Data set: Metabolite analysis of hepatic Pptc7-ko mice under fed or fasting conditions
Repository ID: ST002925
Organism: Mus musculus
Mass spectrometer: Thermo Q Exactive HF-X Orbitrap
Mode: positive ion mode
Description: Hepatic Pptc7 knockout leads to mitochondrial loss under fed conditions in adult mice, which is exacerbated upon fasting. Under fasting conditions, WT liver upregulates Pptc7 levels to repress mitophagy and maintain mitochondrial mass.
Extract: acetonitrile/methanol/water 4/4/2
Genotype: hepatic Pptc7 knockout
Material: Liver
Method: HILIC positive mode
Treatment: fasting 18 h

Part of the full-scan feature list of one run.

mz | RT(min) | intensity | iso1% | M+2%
203.139 | 11.34 | 1.3e6 | - | -
160.097 | 11.34 | 1.0e6 | - | -
114.092 | 11.34 | 7.9e5 | - | -
284.053 | 11.34 | 7.4e5 | - | -
157.061 | 11.34 | 4.8e5 | - | -
348.165 | 11.34 | 4.5e5 | - | -
129.066 | 11.34 | 3.0e5 | - | -
86.061 | 11.35 | 2.8e6 | - | -
87.045 | 11.35 | 2.5e6 | - | -
606.084 | 11.35 | 2.2e6 | 16 | -
88.076 | 11.35 | 1.8e6 | - | -
444.032 | 11.35 | 1.7e6 | 16 | -
348.201 | 11.35 | 1.6e6 | 15 | -
128.071 | 11.35 | 5.4e5 | - | -
282.100 | 11.35 | 5.4e5 | - | -
186.087 | 11.35 | 5.3e5 | - | -
205.126 | 11.35 | 5.0e5 | - | -
318.191 | 11.35 | 3.4e5 | - | -
184.090 | 11.35 | 3.2e5 | - | -
161.065 | 11.35 | 2.8e5 | - | -
628.065 | 11.35 | 2.8e5 | - | -
152.071 | 11.36 | 2.1e6 | - | -
238.045 | 11.36 | 2.1e6 | - | -
364.196 | 11.36 | 1.4e6 | 20 | -
266.105 | 11.36 | 1.3e6 | - | -
198.053 | 11.36 | 9.5e5 | - | -
172.071 | 11.36 | 7.4e5 | - | -
422.036 | 11.36 | 3.9e5 | - | -
157.074 | 11.36 | 3.8e5 | - | -
239.031 | 11.36 | 3.2e5 | - | -
253.008 | 11.36 | 3.1e5 | - | -
148.097 | 11.37 | 9.9e5 | - | -
306.076 | 11.38 | 9.4e5 | - | -
405.009 | 11.38 | 9.0e5 | - | -
276.156 | 11.38 | 7.9e5 | - | -
236.095 | 11.38 | 4.7e5 | - | -
378.212 | 11.38 | 3.9e5 | - | -
105.043 | 11.40 | 2.1e6 | - | -
111.056 | 11.40 | 8.8e5 | - | -
231.086 | 11.40 | 8.7e5 | - | -
289.845 | 11.40 | 6.7e5 | - | -
169.986 | 11.40 | 4.0e5 | - | -
222.005 | 11.40 | 3.2e5 | - | -
79.990 | 11.40 | 2.9e5 | - | -
305.303 | 11.40 | 2.9e5 | - | -
290.481 | 11.41 | 2.3e6 | 16 | -
655.170 | 11.41 | 8.5e5 | - | -
272.018 | 11.41 | 4.4e5 | - | -
397.102 | 11.41 | 3.2e5 | - | -
126.022 | 11.42 | 1.7e6 | - | -
258.110 | 11.42 | 1.3e6 | - | -
111.044 | 11.42 | 5.2e5 | - | -
340.080 | 11.42 | 3.5e5 | - | -
289.835 | 11.43 | 1.6e6 | 11 | -
85.029 | 11.43 | 1.0e6 | - | -
312.141 | 11.43 | 9.7e5 | - | -
291.374 | 11.43 | 8.8e5 | - | -
288.953 | 11.43 | 8.3e5 | - | -
315.058 | 11.43 | 6.0e5 | - | -
213.076 | 11.43 | 5.6e5 | - | -
253.068 | 11.43 | 4.8e5 | - | -
287.655 | 11.43 | 3.5e5 | - | -
292.697 | 11.43 | 2.8e5 | - | -
205.053 | 11.44 | 1.6e6 | - | -
368.137 | 11.44 | 1.4e6 | 17 | -
664.172 | 11.44 | 1.1e6 | 25 | -
130.159 | 11.44 | 4.5e5 | - | -
664.457 | 11.45 | 1.1e6 | - | -
145.049 | 11.45 | 8.0e5 | - | -
225.207 | 11.45 | 7.3e5 | - | -
288.290 | 11.45 | 4.9e5 | - | -
206.077 | 11.45 | 3.2e5 | - | -
446.114 | 11.45 | 3.0e5 | - | -
428.176 | 11.45 | 3.0e5 | - | -
165.051 | 11.46 | 1.3e6 | - | -
249.072 | 11.47 | 8.5e5 | - | -
274.274 | 11.47 | 7.0e5 | - | -
529.986 | 11.47 | 5.9e5 | - | -
304.139 | 11.47 | 5.8e5 | - | -
90.092 | 11.47 | 5.1e5 | - | -
120.081 | 11.47 | 3.4e5 | - | -
120.102 | 11.48 | 6.0e5 | - | -
95.061 | 11.48 | 3.7e5 | - | -
102.092 | 11.48 | 3.7e5 | - | -
306.155 | 11.49 | 2.9e6 | - | -
112.051 | 11.49 | 1.8e6 | - | -
74.097 | 11.49 | 1.3e6 | - | -
144.982 | 11.49 | 1.3e6 | - | -
346.041 | 11.49 | 1.1e6 | - | -
114.092 | 11.49 | 7.1e5 | - | -
469.050 | 11.49 | 5.5e5 | - | -
230.248 | 11.49 | 4.8e5 | - | -
366.158 | 11.49 | 3.9e5 | - | -
227.114 | 11.49 | 3.5e5 | - | -
219.098 | 11.49 | 2.8e5 | - | -
106.087 | 11.50 | 2.4e6 | 6 | -
111.056 | 11.50 | 1.5e6 | - | -
101.071 | 11.50 | 7.0e5 | - | -
118.123 | 11.50 | 6.0e5 | - | -
120.048 | 11.50 | 5.8e5 | - | -
